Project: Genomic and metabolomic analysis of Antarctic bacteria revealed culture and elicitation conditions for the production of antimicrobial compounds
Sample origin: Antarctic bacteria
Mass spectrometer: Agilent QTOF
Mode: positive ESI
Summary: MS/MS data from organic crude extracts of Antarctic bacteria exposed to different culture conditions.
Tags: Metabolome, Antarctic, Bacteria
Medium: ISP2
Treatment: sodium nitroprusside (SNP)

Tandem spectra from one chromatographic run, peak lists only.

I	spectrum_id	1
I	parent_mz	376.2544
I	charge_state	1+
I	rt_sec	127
m/z (Th)    norm. int.
208.094     100
END

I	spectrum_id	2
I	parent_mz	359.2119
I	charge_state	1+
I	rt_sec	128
m/z (Th)    norm. int.
87.047      2
120.044     2
129.071     3
151.081     1
172.162     2
229.115     4
230.116     5
256.272     2
289.091     1
308.192     3
314.206     2
341.200     2
342.115     2
345.127     8
359.217     100
END

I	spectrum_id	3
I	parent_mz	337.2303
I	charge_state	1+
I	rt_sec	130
m/z (Th)    norm. int.
301.672     25
320.211     100
320.255     89
END

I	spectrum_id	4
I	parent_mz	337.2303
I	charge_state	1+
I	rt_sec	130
m/z (Th)    norm. int.
57.069      21
123.113     13
161.064     6
186.971     8
196.124     13
248.067     14
259.097     10
259.190     5
265.112     20
295.203     7
298.225     3
301.285     17
311.080     4
320.151     6
337.234     100
END

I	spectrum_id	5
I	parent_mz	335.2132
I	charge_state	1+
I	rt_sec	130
m/z (Th)    norm. int.
55.055      56
91.052      50
120.048     29
133.085     15
149.112     57
149.851     16
151.067     15
155.120     17
167.122     51
194.112     82
195.108     38
203.869     48
223.090     100
223.131     68
225.123     34
235.126     18
239.172     52
258.205     21
300.292     29
303.301     58
307.683     12
321.306     40
END

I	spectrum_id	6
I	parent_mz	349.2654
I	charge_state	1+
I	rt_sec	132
m/z (Th)    norm. int.
63.921      2
133.085     5
217.153     2
234.118     1
304.147     3
307.950     2
331.250     1
333.191     1
333.293     4
334.196     2
335.284     4
349.269     100
END

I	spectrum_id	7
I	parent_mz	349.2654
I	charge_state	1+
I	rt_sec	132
m/z (Th)    norm. int.
74.094      7
81.018      19
86.094      27
89.059      16
120.082     6
129.096     7
191.135     7
193.119     8
194.086     6
206.083     10
206.152     10
222.104     18
265.134     5
307.125     19
318.093     10
333.189     8
336.155     26
349.269     100
END

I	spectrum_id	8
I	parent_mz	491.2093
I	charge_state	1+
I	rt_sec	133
m/z (Th)    norm. int.
95.131      5
133.083     10
160.033     4
193.103     1
213.122     5
256.087     6
257.042     2
346.198     1
391.165     7
391.970     3
394.207     6
435.153     9
452.070     3
491.213     100
END

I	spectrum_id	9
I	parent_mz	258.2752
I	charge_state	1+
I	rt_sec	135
m/z (Th)    norm. int.
55.052      42
57.069      100
62.058      19
93.066      13
END

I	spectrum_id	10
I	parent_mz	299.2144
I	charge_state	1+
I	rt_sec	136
m/z (Th)    norm. int.
104.129     83
106.087     94
240.264     83
282.285     100
283.280     80
285.171     80
END

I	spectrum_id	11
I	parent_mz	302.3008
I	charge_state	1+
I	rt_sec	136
m/z (Th)    norm. int.
73.065      1
81.071      2
195.136     2
240.270     1
243.129     1
259.134     1
284.293     1
287.149     1
302.304     100
END

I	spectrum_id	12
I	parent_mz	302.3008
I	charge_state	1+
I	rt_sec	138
m/z (Th)    norm. int.
97.067      1
106.088     1
121.101     3
149.129     2
175.995     2
209.108     2
258.216     1
284.290     1
286.218     1
302.305     100
END

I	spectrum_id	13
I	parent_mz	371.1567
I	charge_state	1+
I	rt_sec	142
m/z (Th)    norm. int.
168.111     35
177.114     58
211.148     74
233.089     40
327.209     31
334.195     34
356.236     100
357.226     63
369.095     29
END

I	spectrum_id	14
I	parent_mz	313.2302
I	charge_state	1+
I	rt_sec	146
m/z (Th)    norm. int.
83.089      12
91.060      5
120.082     6
127.056     8
213.107     7
279.275     11
295.089     21
313.230     100
END

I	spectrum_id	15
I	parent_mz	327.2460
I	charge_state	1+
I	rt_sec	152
m/z (Th)    norm. int.
268.319     51
311.330     100
312.960     39
END

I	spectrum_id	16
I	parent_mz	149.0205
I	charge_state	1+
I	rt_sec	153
m/z (Th)    norm. int.
53.054      6
65.056      100
66.059      5
93.053      72
94.055      20
121.048     30
122.054     9
END

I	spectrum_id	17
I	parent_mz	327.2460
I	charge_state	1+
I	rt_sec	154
m/z (Th)    norm. int.
88.083      45
106.103     6
182.029     7
229.120     50
230.251     11
257.211     31
268.311     60
282.310     9
284.298     26
300.265     23
301.105     9
310.316     100
311.324     17
312.331     23
325.682     5
END

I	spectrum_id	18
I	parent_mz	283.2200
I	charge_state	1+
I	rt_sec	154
m/z (Th)    norm. int.
85.112      100
89.071      38
133.089     55
267.127     19
END

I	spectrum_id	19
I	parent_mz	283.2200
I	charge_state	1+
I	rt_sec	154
m/z (Th)    norm. int.
57.077      100
62.070      45
71.092      18
85.109      71
151.112     8
173.140     9
177.137     5
240.189     10
END

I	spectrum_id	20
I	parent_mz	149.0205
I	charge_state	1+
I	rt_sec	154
m/z (Th)    norm. int.
65.045      100
89.067      67
93.044      18
107.095     16
121.036     77
121.078     24
129.950     28
133.093     100
137.103     38
END

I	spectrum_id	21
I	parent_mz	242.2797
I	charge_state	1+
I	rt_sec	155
m/z (Th)    norm. int.
57.069      100
58.073      13
85.030      17
END

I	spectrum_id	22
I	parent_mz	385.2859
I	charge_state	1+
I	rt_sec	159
m/z (Th)    norm. int.
107.085     2
341.093     2
346.196     6
385.290     100
END

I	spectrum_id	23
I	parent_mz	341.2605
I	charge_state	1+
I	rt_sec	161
m/z (Th)    norm. int.
141.094     58
185.094     100
284.290     47
324.345     49
END

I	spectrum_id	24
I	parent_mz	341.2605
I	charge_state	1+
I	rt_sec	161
m/z (Th)    norm. int.
70.066      39
88.078      57
129.069     23
135.986     7
147.120     20
215.029     7
312.817     8
341.262     100
END

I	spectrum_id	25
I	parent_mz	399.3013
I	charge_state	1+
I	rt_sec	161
m/z (Th)    norm. int.
57.069      1
95.049      2
109.101     1
185.077     1
283.262     2
287.119     1
291.224     1
296.298     1
309.190     2
315.151     1
338.333     3
350.327     1
381.272     1
399.306     100
END

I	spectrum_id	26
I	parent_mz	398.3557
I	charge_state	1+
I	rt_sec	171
m/z (Th)    norm. int.
239.124     1
296.292     6
309.271     2
338.342     3
338.364     1
380.293     1
398.362     100
END

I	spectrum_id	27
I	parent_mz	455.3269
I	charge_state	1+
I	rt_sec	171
m/z (Th)    norm. int.
116.105     12
183.053     2
275.699     2
289.174     2
300.186     5
315.182     1
397.039     3
402.460     2
439.333     2
455.331     100
END

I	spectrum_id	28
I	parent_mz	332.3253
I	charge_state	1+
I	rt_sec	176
m/z (Th)    norm. int.
58.067      4
82.071      2
95.090      1
160.032     3
201.166     1
223.203     1
240.268     3
248.056     2
261.138     3
307.295     1
315.200     1
332.329     100
END

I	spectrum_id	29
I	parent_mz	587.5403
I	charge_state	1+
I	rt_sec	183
m/z (Th)    norm. int.
318.203     1
587.548     100
END

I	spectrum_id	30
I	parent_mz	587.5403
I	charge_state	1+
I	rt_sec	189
m/z (Th)    norm. int.
459.457     100
END

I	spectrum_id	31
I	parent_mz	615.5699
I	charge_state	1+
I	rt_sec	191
m/z (Th)    norm. int.
230.248     2
297.089     4
305.267     2
352.987     1
353.337     1
358.254     1
547.964     2
587.366     1
611.620     1
612.231     1
612.492     1
613.804     1
615.577     100
END

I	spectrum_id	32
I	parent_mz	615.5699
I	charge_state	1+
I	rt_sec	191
m/z (Th)    norm. int.
87.046      2
156.152     3
179.034     1
207.094     1
262.860     1
305.279     2
305.298     1
306.265     1
306.288     2
315.159     1
330.336     1
370.266     1
407.333     2
419.239     2
594.393     3
600.378     1
613.135     1
615.577     100
END

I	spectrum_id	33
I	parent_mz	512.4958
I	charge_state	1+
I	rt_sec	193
m/z (Th)    norm. int.
70.063      2
95.084      3
107.967     1
158.963     2
160.076     1
243.081     1
256.264     2
257.271     1
269.260     1
274.276     1
283.258     3
284.263     2
347.350     1
495.440     1
497.789     2
512.503     100
END

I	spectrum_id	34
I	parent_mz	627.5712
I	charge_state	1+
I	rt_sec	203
m/z (Th)    norm. int.
57.032      1
214.252     1
222.137     1
233.162     1
375.250     1
625.785     1
627.579     100
END

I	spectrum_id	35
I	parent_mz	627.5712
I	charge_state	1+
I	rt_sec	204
m/z (Th)    norm. int.
194.116     1
334.341     1
367.357     1
372.097     1
404.405     1
612.972     1
624.931     2
627.579     100
END

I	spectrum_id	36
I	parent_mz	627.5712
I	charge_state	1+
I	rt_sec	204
m/z (Th)    norm. int.
59.049      2
124.120     1
133.081     1
175.060     1
449.296     1
570.486     1
594.603     1
615.776     1
627.579     100
END

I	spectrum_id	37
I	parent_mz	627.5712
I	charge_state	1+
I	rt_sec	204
m/z (Th)    norm. int.
86.094      1
100.108     1
103.119     1
118.044     1
207.032     1
248.122     2
266.192     2
309.195     3
351.208     3
351.373     3
354.332     3
367.356     1
421.246     1
449.977     1
544.888     1
584.311     1
585.383     2
624.022     1
627.580     100
END

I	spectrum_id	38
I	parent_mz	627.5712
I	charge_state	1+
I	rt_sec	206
m/z (Th)    norm. int.
233.173     1
273.224     2
320.254     1
411.317     1
423.924     1
593.534     2
610.509     1
624.903     1
627.578     100
END

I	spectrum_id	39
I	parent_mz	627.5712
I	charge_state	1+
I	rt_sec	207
m/z (Th)    norm. int.
86.055      1
118.040     1
175.131     2
176.059     2
292.211     1
306.289     2
358.203     1
398.352     2
611.489     1
627.574     100
END

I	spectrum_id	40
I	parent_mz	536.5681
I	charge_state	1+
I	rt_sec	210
m/z (Th)    norm. int.
57.070      4
88.073      2
129.986     1
228.232     1
256.262     4
257.261     1
265.955     1
270.305     2
281.041     1
281.296     1
282.273     1
283.265     2
284.292     6
299.303     2
310.296     1
311.293     1
319.307     1
340.360     1
365.325     1
417.025     1
429.982     1
536.574     100
END

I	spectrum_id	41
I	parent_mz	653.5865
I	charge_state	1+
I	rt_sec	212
m/z (Th)    norm. int.
115.075     1
287.056     1
355.276     1
651.598     1
653.595     100
END

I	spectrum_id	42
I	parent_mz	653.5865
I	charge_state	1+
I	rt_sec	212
m/z (Th)    norm. int.
132.057     1
242.277     1
279.114     1
307.221     1
309.269     2
374.287     1
379.295     1
387.363     1
395.271     1
482.898     1
530.704     1
569.348     1
617.655     1
653.594     100
END

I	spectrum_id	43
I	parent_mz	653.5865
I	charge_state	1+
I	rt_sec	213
m/z (Th)    norm. int.
179.061     1
260.259     1
424.451     1
653.595     100
END

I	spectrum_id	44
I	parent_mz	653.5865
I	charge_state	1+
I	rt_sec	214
m/z (Th)    norm. int.
58.068      1
80.945      1
222.253     1
283.257     1
299.256     1
340.365     1
354.338     1
375.111     1
489.439     1
511.280     1
618.505     1
638.329     1
651.536     1
653.595     100
END

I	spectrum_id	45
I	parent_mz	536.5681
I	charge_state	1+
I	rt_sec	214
m/z (Th)    norm. int.
102.091     100
131.992     48
194.767     28
226.948     46
255.226     26
265.951     20
281.296     21
296.287     44
341.182     56
401.921     26
403.929     66
END

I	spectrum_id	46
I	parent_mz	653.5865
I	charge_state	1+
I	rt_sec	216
m/z (Th)    norm. int.
173.118     1
480.731     1
653.594     100
END

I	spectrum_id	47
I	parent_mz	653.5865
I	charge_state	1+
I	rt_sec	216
m/z (Th)    norm. int.
192.100     1
283.260     1
321.245     1
600.477     1
624.491     1
638.438     2
649.492     1
653.595     100
END

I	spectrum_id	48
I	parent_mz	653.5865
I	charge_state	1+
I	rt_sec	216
m/z (Th)    norm. int.
59.050      1
129.986     1
149.044     2
155.065     1
257.262     1
277.136     1
336.329     2
337.154     2
354.330     2
368.342     2
626.303     2
650.909     1
653.592     100
END

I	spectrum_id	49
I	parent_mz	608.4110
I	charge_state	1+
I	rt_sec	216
m/z (Th)    norm. int.
354.359     65
355.094     38
369.374     33
406.926     19
606.049     16
608.420     100
END

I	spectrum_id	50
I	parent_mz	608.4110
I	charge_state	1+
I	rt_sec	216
m/z (Th)    norm. int.
73.910      13
86.099      68
151.069     46
219.063     23
219.188     11
231.988     100
281.046     33
310.305     75
503.059     18
561.396     45
564.556     49
572.464     66
END

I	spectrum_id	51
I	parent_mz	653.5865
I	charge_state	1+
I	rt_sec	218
m/z (Th)    norm. int.
312.291     1
315.208     1
519.554     1
636.540     1
650.698     1
650.976     1
653.594     100
END

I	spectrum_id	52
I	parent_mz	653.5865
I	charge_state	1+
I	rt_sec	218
m/z (Th)    norm. int.
57.032      1
228.952     1
259.060     1
283.254     1
284.268     1
445.303     1
581.522     1
599.477     1
601.418     1
621.528     1
636.583     1
638.495     1
649.718     1
650.248     1
653.594     100
END

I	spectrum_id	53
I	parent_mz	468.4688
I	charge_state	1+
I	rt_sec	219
m/z (Th)    norm. int.
62.976      2
71.088      1
83.084      3
111.098     1
129.986     1
212.235     6
213.240     3
230.247     11
231.251     1
240.204     2
259.239     2
265.957     11
333.048     1
424.338     1
450.479     1
451.469     2
453.461     1
468.475     100
END

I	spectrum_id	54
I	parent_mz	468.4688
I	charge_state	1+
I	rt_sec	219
m/z (Th)    norm. int.
57.070      6
89.056      6
129.986     4
185.208     3
195.125     3
202.215     11
203.217     5
212.239     8
221.971     3
223.061     3
230.245     100
231.252     15
258.272     3
259.279     5
283.261     8
354.332     3
450.462     2
468.475     79
END

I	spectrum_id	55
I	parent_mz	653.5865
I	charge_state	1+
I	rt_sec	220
m/z (Th)    norm. int.
325.310     1
357.044     2
518.359     1
587.181     1
612.486     1
632.090     2
650.927     1
651.015     1
651.738     1
653.596     100
END

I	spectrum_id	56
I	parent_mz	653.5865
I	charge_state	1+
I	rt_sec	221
m/z (Th)    norm. int.
93.075      3
120.040     3
144.041     3
144.063     3
148.061     6
175.079     5
223.089     7
256.269     3
266.990     3
283.283     5
300.282     5
304.259     4
306.272     3
312.294     4
326.984     3
328.958     3
350.334     3
373.325     2
381.770     2
386.284     3
485.370     2
653.594     100
END

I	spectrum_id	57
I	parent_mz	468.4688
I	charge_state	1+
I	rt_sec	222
m/z (Th)    norm. int.
71.085      3
202.215     11
212.236     2
230.244     18
231.249     9
258.265     2
260.844     1
334.024     3
351.126     1
401.933     1
436.987     1
468.474     100
END

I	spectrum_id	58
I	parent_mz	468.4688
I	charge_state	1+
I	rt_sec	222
m/z (Th)    norm. int.
57.070      4
122.095     3
130.100     4
184.202     4
185.216     3
203.219     3
212.237     9
213.243     11
226.949     4
229.242     4
230.245     100
231.248     14
232.249     4
240.264     3
265.964     5
283.266     9
284.261     3
409.449     2
423.141     4
429.374     2
453.396     6
468.473     91
END

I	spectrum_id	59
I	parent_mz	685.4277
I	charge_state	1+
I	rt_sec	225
m/z (Th)    norm. int.
685.438     100
685.635     1
685.914     1
END

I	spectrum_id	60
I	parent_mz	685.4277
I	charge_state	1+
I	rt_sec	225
m/z (Th)    norm. int.
685.438     100
685.562     2
END
